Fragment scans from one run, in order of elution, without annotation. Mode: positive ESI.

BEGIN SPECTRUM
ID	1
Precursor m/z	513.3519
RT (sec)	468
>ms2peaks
  513.352 100%
  210.113 42%
  309.315 36%
  438.306 35%
  440.306 35%
  313.217 33%
  304.193 32%
  247.238 31%
  301.060 31%
  213.219 29%
END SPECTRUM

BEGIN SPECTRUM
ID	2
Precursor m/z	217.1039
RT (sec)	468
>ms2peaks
  217.105 100%
  174.105 30%
  186.081 27%
  188.107 25%
  101.057 24%
  177.105 23%
  174.953 22%
  151.081 21%
  151.939 20%
  177.124 17%
END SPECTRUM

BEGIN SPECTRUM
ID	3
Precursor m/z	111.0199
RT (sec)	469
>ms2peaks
  97.011 100%
  107.013 98%
  106.015 94%
  109.021 88%
  93.001 71%
END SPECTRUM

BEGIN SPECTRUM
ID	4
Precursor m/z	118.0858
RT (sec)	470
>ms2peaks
  118.086 100%
  114.241 3%
END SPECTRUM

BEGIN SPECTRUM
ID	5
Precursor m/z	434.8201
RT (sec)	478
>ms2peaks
  81.032 100%
  214.156 78%
  283.263 73%
  173.196 65%
  115.077 58%
  322.204 57%
  426.811 52%
  269.158 50%
  293.091 50%
  115.113 46%
END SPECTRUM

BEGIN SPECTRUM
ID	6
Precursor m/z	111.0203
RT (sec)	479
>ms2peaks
  107.017 100%
  83.058 81%
  106.016 58%
END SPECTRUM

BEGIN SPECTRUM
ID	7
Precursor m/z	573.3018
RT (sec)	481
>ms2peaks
  573.306 100%
  142.936 9%
  381.294 8%
  453.353 7%
  571.340 6%
  570.398 6%
  529.993 6%
  557.389 6%
  171.133 5%
  340.279 5%
END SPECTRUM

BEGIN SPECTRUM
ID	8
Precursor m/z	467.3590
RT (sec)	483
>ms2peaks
  407.329 100%
  467.362 81%
  408.333 51%
  133.088 40%
  224.085 39%
  107.965 37%
  326.712 36%
  345.187 34%
  381.365 34%
  185.128 33%
END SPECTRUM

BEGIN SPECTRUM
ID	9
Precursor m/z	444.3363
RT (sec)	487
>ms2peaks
  117.091 100%
  115.111 50%
  175.133 28%
  173.152 24%
  442.320 16%
  116.115 12%
  115.073 12%
  157.120 11%
  341.238 10%
  233.174 9%
END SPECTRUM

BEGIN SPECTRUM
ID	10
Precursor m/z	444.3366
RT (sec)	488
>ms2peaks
  117.091 100%
  115.112 51%
  175.131 40%
  173.153 31%
  233.176 26%
  101.095 17%
  157.120 14%
  99.080 14%
  115.075 14%
  442.329 12%
END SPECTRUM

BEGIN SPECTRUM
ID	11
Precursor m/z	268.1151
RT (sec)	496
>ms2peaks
  186.111 100%
  172.095 64%
  268.117 64%
  187.114 33%
  221.143 33%
  87.041 31%
  94.070 31%
  82.946 30%
  125.131 25%
  161.101 23%
END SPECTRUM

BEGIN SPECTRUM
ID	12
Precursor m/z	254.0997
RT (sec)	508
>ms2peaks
  172.097 100%
  254.097 67%
  115.959 17%
  239.147 13%
  186.108 13%
  80.950 11%
  116.983 11%
  86.063 10%
  215.049 9%
  125.846 8%
END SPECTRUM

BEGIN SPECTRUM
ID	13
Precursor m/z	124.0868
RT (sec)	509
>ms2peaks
  124.087 100%
  119.121 4%
END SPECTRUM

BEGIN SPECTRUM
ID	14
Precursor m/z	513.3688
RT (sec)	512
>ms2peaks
  173.153 100%
  115.112 68%
  117.091 61%
  233.173 30%
  214.156 26%
  231.195 25%
  185.135 23%
  81.032 22%
  175.132 19%
  101.096 14%
END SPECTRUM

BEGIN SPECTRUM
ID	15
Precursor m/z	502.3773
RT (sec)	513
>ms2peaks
  117.091 100%
  115.111 54%
  175.131 49%
  173.151 47%
  233.175 28%
  99.082 16%
  407.297 14%
  292.222 12%
  101.094 11%
  499.403 11%
END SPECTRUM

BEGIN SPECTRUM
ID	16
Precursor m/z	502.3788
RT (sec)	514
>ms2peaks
  117.091 100%
  115.112 68%
  173.153 55%
  175.134 47%
  101.094 19%
  233.176 13%
  291.216 13%
  135.100 8%
  231.195 7%
  115.074 7%
END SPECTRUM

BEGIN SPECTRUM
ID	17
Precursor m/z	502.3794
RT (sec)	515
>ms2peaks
  117.092 100%
  175.134 50%
  115.112 50%
  173.154 43%
  233.174 22%
  115.075 21%
  349.255 13%
  291.215 11%
  99.083 10%
  101.095 8%
END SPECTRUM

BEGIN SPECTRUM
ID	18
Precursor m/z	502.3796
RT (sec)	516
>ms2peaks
  117.091 100%
  115.112 63%
  175.133 48%
  173.154 46%
  233.175 32%
  115.075 21%
  291.216 15%
  174.142 13%
  176.136 12%
  177.141 10%
END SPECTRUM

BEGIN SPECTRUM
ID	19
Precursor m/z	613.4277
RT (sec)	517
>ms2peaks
  613.428 100%
  469.311 6%
  107.966 5%
  576.888 5%
  611.576 4%
  172.139 4%
  123.076 4%
  163.113 4%
  132.989 4%
  201.103 4%
END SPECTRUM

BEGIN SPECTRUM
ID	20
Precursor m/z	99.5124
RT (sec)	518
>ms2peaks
  99.511 100%
  99.094 94%
END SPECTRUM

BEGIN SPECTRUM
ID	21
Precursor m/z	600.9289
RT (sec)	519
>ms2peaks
  215.165 100%
  233.169 95%
  99.082 93%
  175.132 93%
  206.141 89%
  264.182 82%
  81.032 81%
  293.205 77%
  487.321 70%
  173.149 63%
END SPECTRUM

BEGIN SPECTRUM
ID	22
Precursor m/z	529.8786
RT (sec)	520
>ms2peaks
  521.370 100%
  173.150 95%
  360.333 72%
  528.323 71%
  315.258 68%
  188.096 64%
  522.891 63%
  221.136 58%
  189.002 54%
  527.387 54%
END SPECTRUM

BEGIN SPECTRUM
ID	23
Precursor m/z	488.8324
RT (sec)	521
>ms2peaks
  488.830 100%
  351.199 30%
  486.348 28%
  477.343 25%
  487.331 24%
  351.704 21%
  121.062 21%
  284.808 20%
  166.084 19%
  481.270 19%
END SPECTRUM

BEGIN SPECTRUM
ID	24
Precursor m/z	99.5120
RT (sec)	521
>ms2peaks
  99.510 100%
  74.945 41%
END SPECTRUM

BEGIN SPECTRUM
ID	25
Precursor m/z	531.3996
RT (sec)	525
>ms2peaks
  117.091 100%
  173.153 50%
  115.112 34%
  233.176 30%
  175.132 29%
  176.133 15%
  101.095 14%
  291.217 11%
  115.075 9%
  349.263 9%
END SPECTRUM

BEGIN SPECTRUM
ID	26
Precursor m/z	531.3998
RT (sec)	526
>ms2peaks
  117.091 100%
  115.111 73%
  175.133 67%
  173.152 42%
  233.174 26%
  116.115 9%
  99.079 8%
  174.158 8%
  291.217 7%
  231.193 7%
END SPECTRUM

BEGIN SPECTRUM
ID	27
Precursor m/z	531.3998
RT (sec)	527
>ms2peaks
  117.091 100%
  115.111 36%
  175.134 30%
  173.154 28%
  233.175 22%
  115.074 14%
  101.095 10%
  291.217 8%
  174.156 7%
  234.176 5%
END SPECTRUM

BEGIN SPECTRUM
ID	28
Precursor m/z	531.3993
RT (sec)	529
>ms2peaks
  117.091 100%
  115.112 65%
  175.133 54%
  173.154 53%
  233.174 31%
  101.096 16%
  115.075 15%
  349.262 12%
  176.139 10%
  118.095 9%
END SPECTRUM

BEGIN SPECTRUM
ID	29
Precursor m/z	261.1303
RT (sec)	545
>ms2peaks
  261.131 100%
  202.158 14%
  245.886 13%
  203.126 13%
  184.100 13%
  135.007 12%
  215.156 12%
  175.095 12%
  219.986 12%
  186.116 11%
END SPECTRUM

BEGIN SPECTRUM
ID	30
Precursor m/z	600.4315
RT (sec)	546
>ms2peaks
  173.154 100%
  597.434 92%
  598.439 57%
  115.112 47%
  214.155 41%
  117.091 37%
  243.177 36%
  175.132 27%
  185.134 27%
  231.193 27%
END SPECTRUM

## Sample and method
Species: Homo sapiens
Acquired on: maXis
Study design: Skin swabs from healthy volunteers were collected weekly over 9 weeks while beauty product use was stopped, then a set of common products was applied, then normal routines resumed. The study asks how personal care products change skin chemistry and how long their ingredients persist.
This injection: time: week 0; treatment: personal products before study; clinical group: healthy; material: skin swab, Arm; method: C18 positive ESI, maXis Q-TOF
Title: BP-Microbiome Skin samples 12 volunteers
